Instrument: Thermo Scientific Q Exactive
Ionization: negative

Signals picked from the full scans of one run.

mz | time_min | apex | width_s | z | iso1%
187.042 | 8.44 | 1.1e5 | 12 | - | -
267.095 | 8.45 | 1.9e5 | 19 | - | -
92.034 | 8.46 | 7.8e5 | 18 | - | -
127.001 | 8.47 | 1.5e5 | 71 | - | -
307.112 | 8.47 | 1.4e5 | 9 | 1 | 18
162.042 | 8.47 | 2.6e5 | 25 | 1 | 9
201.057 | 8.48 | 1.2e5 | 10 | - | -
91.028 | 8.49 | 1.1e5 | 16 | - | -
88.998 | 8.50 | 2.4e5 | 4 | - | -
185.043 | 8.50 | 1.7e5 | 12 | - | -
103.007 | 8.54 | 2.2e5 | 7 | - | -
143.107 | 8.55 | 3.6e5 | 53 | - | -
174.017 | 8.61 | 2.2e5 | 11 | - | -
99.009 | 8.61 | 3.7e5 | 15 | - | -
188.958 | 8.64 | 1.1e5 | 11 | - | -
140.963 | 8.64 | 1.1e5 | 14 | - | -
201.802 | 8.65 | 4.6e5 | 1 | - | -
187.861 | 8.65 | 3.9e5 | 2 | - | -
158.846 | 8.65 | 2.5e5 | 1 | - | -
189.858 | 8.65 | 2.4e5 | 2 | - | -
193.815 | 8.65 | 2.1e5 | 1 | - | -
141.868 | 8.65 | 1.9e5 | 1 | - | -
143.865 | 8.65 | 1.1e5 | 3 | - | -
232.975 | 8.65 | 1.1e5 | 2 | - | -
189.124 | 8.65 | 1.1e5 | 7 | - | -
255.822 | 8.65 | 1.1e5 | 2 | - | -
151.026 | 8.67 | 9.0e5 | 9 | 1 | 6
164.139 | 8.68 | 3.1e5 | 5 | - | -
214.021 | 8.68 | 1.5e5 | 9 | - | -
218.207 | 8.70 | 1.2e5 | 4 | - | -
144.103 | 8.71 | 2.0e5 | 24 | - | -
164.138 | 8.72 | 3.3e5 | 3 | - | -
88.040 | 8.73 | 2.3e5 | 4 | - | -
119.947 | 8.73 | 4.7e5 | 50 | - | -
267.073 | 8.74 | 3.7e5 | 31 | 1 | 18
164.003 | 8.74 | 3.5e5 | 5 | - | -
130.051 | 8.74 | 3.0e5 | 9 | - | -
88.040 | 8.76 | 3.4e5 | 2 | - | -
88.040 | 8.79 | 4.7e5 | 2 | - | -
143.107 | 8.79 | 3.4e5 | 2 | - | -
219.077 | 8.79 | 2.0e5 | 15 | - | -
217.997 | 8.80 | 5.3e5 | 2 | - | -
281.249 | 8.80 | 1.3e5 | 4 | - | -
186.103 | 8.80 | 3.3e5 | 242 | - | -
119.035 | 8.81 | 3.5e5 | 5 | - | -
321.080 | 8.81 | 1.3e5 | 12 | - | -
444.203 | 8.81 | 1.1e5 | 7 | - | -
439.219 | 8.82 | 2.6e5 | 6 | 1 | 17
140.963 | 8.82 | 1.2e5 | 4 | - | -
364.123 | 8.83 | 1.3e5 | 11 | - | -
164.137 | 8.84 | 3.3e5 | 2 | - | -
303.080 | 8.84 | 7.9e5 | 10 | - | -
88.040 | 8.84 | 7.1e5 | 6 | - | -
276.061 | 8.84 | 5.6e5 | 9 | 1 | 14
322.077 | 8.84 | 5.3e5 | 11 | - | -
303.029 | 8.84 | 4.4e5 | 10 | - | -
445.199 | 8.84 | 3.9e5 | 7 | - | -
300.106 | 8.84 | 2.7e5 | 9 | - | -
129.092 | 8.84 | 2.2e5 | 310 | - | -
459.195 | 8.84 | 1.3e5 | 5 | - | -
85.999 | 8.85 | 5.0e5 | 57 | - | -
101.060 | 8.85 | 3.6e5 | 2 | - | -
106.041 | 8.85 | 1.4e5 | 3 | - | -
334.020 | 8.85 | 1.1e5 | 11 | - | -
164.006 | 8.86 | 4.0e5 | 1 | - | -
115.040 | 8.87 | 4.0e5 | 6 | - | -
116.071 | 8.87 | 2.0e5 | 20 | - | -
247.078 | 8.87 | 1.1e5 | 22 | - | -
119.035 | 8.87 | 5.3e5 | 1 | - | -
142.020 | 8.87 | 4.2e5 | 51 | - | -
244.099 | 8.87 | 1.2e5 | 11 | - | -
202.988 | 8.88 | 1.1e5 | 6 | - | -
218.205 | 8.88 | 6.6e5 | 4 | - | -
143.107 | 8.89 | 3.7e5 | 4 | - | -
164.140 | 8.89 | 5.7e5 | 3 | - | -
142.020 | 8.91 | 3.7e5 | 1 | - | -
181.073 | 8.91 | 1.3e5 | 9 | - | -
116.050 | 8.92 | 3.7e5 | 24 | - | -
164.003 | 8.93 | 6.8e5 | 5 | - | -
101.060 | 8.93 | 3.4e5 | 5 | 1 | 9
285.085 | 8.95 | 1.8e5 | 23 | - | -
164.138 | 8.95 | 7.3e5 | 5 | - | -
101.060 | 8.95 | 3.6e5 | 2 | - | -
141.070 | 8.95 | 1.2e5 | 9 | - | -
194.045 | 8.96 | 1.8e5 | 10 | 1 | 11
618.175 | 8.96 | 1.1e5 | 10 | - | -
199.037 | 8.96 | 3.9e5 | 8 | - | -
130.134 | 8.96 | 1.2e5 | 2 | - | -
164.005 | 8.99 | 7.3e5 | 2 | - | -
140.964 | 8.99 | 1.1e5 | 2 | - | -
105.989 | 8.99 | 6.8e5 | 85 | - | -
164.138 | 9.00 | 7.9e5 | 6 | 1 | 10
148.048 | 9.00 | 2.6e5 | 24 | - | -
246.074 | 9.01 | 8.5e5 | 29 | - | -
119.035 | 9.02 | 9.0e5 | 33 | - | -
142.020 | 9.02 | 4.5e5 | 7 | - | -
119.947 | 9.03 | 4.8e5 | 20 | - | -
115.040 | 9.03 | 4.4e5 | 9 | - | -
138.019 | 9.03 | 4.1e5 | 7 | - | -
101.061 | 9.03 | 3.2e5 | 5 | - | -
166.078 | 9.03 | 2.5e5 | 27 | - | -
261.041 | 9.03 | 1.6e5 | 18 | - | -
208.934 | 9.04 | 3.6e5 | 28 | - | -
158.061 | 9.04 | 2.3e5 | 26 | - | -
210.931 | 9.04 | 1.5e5 | 26 | - | -
351.132 | 9.04 | 1.4e5 | 19 | 1 | 23
119.050 | 9.04 | 1.2e5 | 26 | - | -
200.048 | 9.04 | 1.2e5 | 22 | - | -
165.068 | 9.05 | 2.9e5 | 23 | - | -
222.030 | 9.05 | 2.7e5 | 29 | - | -
115.040 | 9.05 | 4.0e5 | 16 | - | -
329.151 | 9.05 | 1.2e5 | 20 | - | -
260.059 | 9.06 | 3.0e5 | 27 | - | -
325.088 | 9.07 | 1.1e5 | 28 | - | -
130.135 | 9.08 | 6.0e5 | 3 | - | -
101.060 | 9.09 | 3.2e5 | 2 | - | -
217.998 | 9.09 | 1.3e5 | 6 | - | -
218.208 | 9.11 | 1.5e5 | 5 | - | -
218.203 | 9.12 | 1.1e5 | 6 | - | -
115.076 | 9.12 | 3.1e5 | 7 | - | -
226.012 | 9.12 | 2.0e5 | 29 | - | -
249.098 | 9.12 | 1.3e5 | 8 | - | -
249.049 | 9.12 | 1.1e5 | 19 | - | -
130.039 | 9.13 | 8.9e5 | 5 | - | -
164.005 | 9.13 | 7.2e5 | 6 | - | -
138.019 | 9.13 | 4.1e5 | 2 | - | -
144.045 | 9.14 | 1.3e5 | 53 | - | -
164.003 | 9.14 | 6.5e5 | 6 | - | -
141.070 | 9.14 | 1.2e5 | 10 | - | -
138.019 | 9.15 | 4.1e5 | 1 | - | -
130.133 | 9.16 | 8.3e5 | 4 | - | -
142.020 | 9.16 | 4.1e5 | 10 | - | -
271.047 | 9.16 | 1.9e5 | 13 | - | -
317.148 | 9.16 | 1.7e5 | 20 | - | -
209.949 | 9.16 | 2.8e5 | 26 | - | -
260.023 | 9.16 | 1.5e5 | 9 | - | -
302.106 | 9.17 | 3.5e5 | 21 | - | -
93.046 | 9.18 | 2.1e5 | 8 | - | -
152.996 | 9.18 | 1.9e5 | 7 | - | -
119.947 | 9.19 | 4.3e5 | 4 | - | -
137.035 | 9.19 | 3.6e5 | 8 | 1 | 9
167.013 | 9.19 | 1.6e5 | 7 | - | -
138.019 | 9.20 | 4.4e5 | 3 | - | -
83.025 | 9.20 | 3.8e5 | 10 | - | -
112.985 | 9.23 | 1.4e5 | 96 | - | -
180.981 | 9.23 | 1.4e5 | 7 | - | -
141.070 | 9.23 | 1.1e5 | 12 | - | -
116.972 | 9.23 | 2.4e5 | 32 | - | -
138.019 | 9.24 | 4.5e5 | 3 | - | -
119.947 | 9.24 | 4.4e5 | 2 | - | -
215.103 | 9.24 | 3.5e5 | 8 | 1 | 11
236.004 | 9.24 | 1.5e5 | 37 | - | -
232.068 | 9.24 | 1.4e5 | 25 | - | -
134.047 | 9.25 | 5.7e5 | 8 | - | -
74.024 | 9.25 | 5.4e5 | 6 | - | -
130.037 | 9.25 | 3.0e5 | 3 | - | -
119.947 | 9.26 | 4.3e5 | 7 | - | -
138.019 | 9.28 | 4.4e5 | 2 | - | -
162.839 | 9.29 | 3.3e5 | 15 | - | -
160.842 | 9.29 | 2.9e5 | 14 | - | -
138.019 | 9.29 | 4.5e5 | 1 | - | -
250.981 | 9.29 | 1.6e5 | 24 | - | -
156.990 | 9.30 | 5.7e5 | 82 | - | -
142.020 | 9.30 | 4.3e5 | 14 | - | -
200.023 | 9.30 | 2.6e5 | 23 | - | -
164.138 | 9.30 | 3.3e5 | 2 | - | -
190.035 | 9.31 | 1.9e5 | 12 | - | -
141.071 | 9.31 | 1.2e5 | 11 | - | -
74.024 | 9.31 | 4.2e5 | 5 | - | -
138.019 | 9.31 | 4.2e5 | 1 | - | -
103.040 | 9.31 | 3.4e5 | 10 | - | -
235.953 | 9.31 | 3.2e5 | 26 | - | -
124.984 | 9.31 | 2.6e5 | 24 | - | -
278.000 | 9.31 | 2.4e5 | 21 | - | -
173.009 | 9.31 | 1.8e5 | 29 | - | -
175.001 | 9.31 | 1.6e5 | 25 | - | -
618.175 | 9.31 | 1.3e5 | 9 | - | -
83.025 | 9.32 | 4.8e5 | 28 | - | -
173.004 | 9.32 | 3.8e5 | 26 | - | -
196.994 | 9.32 | 1.8e5 | 24 | - | -
336.148 | 9.32 | 1.2e5 | 9 | - | -
140.964 | 9.32 | 1.2e5 | 7 | - | -
134.047 | 9.33 | 5.6e5 | 50 | - | -
165.022 | 9.33 | 1.3e5 | 11 | - | -
224.165 | 9.33 | 4.5e5 | 17 | - | -
215.065 | 9.33 | 2.0e5 | 8 | - | -
250.111 | 9.34 | 6.0e5 | 11 | 1 | 10
115.040 | 9.34 | 4.6e5 | 14 | - | -
203.023 | 9.34 | 3.1e5 | 30 | - | -
272.099 | 9.34 | 2.5e5 | 17 | - | -
100.004 | 9.34 | 1.2e5 | 99 | - | -
111.009 | 9.34 | 1.1e5 | 39 | - | -
283.163 | 9.34 | 3.5e5 | 10 | - | -
217.003 | 9.34 | 3.0e5 | 36 | - | -
172.957 | 9.34 | 2.8e5 | 26 | - | -
168.066 | 9.34 | 2.4e5 | 19 | - | -
154.947 | 9.34 | 1.5e5 | 26 | - | -
286.088 | 9.34 | 1.4e5 | 8 | - | -
215.014 | 9.34 | 1.4e5 | 9 | - | -
202.025 | 9.35 | 2.3e5 | 33 | - | -
